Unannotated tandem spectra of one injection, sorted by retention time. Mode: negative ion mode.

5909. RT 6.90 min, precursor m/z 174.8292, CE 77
174.8288 100
40.9912 13
96.0956 13
66.0278 12
116.8873 11

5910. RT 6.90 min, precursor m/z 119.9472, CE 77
61.9884 100
56.7574 7
40.1582 7
48.3250 6
92.2765 6

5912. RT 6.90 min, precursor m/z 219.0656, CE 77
121.0890 100
98.3333 18
112.0706 16

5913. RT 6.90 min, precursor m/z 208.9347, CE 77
66.2092 100
62.6865 94
106.5014 93
161.3307 91
94.7589 89
102.7615 89
78.3983 85
63.9794 85

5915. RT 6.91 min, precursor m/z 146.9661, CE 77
61.9885 100
45.9935 4
146.9662 1

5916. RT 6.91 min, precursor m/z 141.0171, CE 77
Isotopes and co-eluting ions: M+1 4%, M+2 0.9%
59.0139 100
86.9432 1
74.8751 1
82.9770 1
99.0085 1

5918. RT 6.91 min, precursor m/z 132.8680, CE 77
132.8681 100
57.0346 6

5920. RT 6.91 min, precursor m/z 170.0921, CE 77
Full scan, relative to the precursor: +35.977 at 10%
153.0656 100
170.0923 77
72.0092 48
73.9090 20

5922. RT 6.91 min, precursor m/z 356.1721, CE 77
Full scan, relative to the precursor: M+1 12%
77.9161 100
107.1068 95
269.5097 92
277.6245 91
205.2169 87

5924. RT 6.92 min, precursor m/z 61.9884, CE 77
61.9885 100
45.9935 7

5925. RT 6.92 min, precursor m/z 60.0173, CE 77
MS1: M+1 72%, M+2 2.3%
60.0173 100
59.0139 1

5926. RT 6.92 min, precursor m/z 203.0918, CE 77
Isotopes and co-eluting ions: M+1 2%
121.0886 100
59.0140 24
118.5079 5
124.1197 4
196.7076 4
57.6873 4

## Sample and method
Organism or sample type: Escherichia coli
Instrument: Thermo Orbitrap Exploris 240
Run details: treatment: untreated growth control; material: bacterial cell pellet; strain: clinical isolate; time: 2 h; timepoint: 2h; sample source: E coli bacteria medium supernatant
Study: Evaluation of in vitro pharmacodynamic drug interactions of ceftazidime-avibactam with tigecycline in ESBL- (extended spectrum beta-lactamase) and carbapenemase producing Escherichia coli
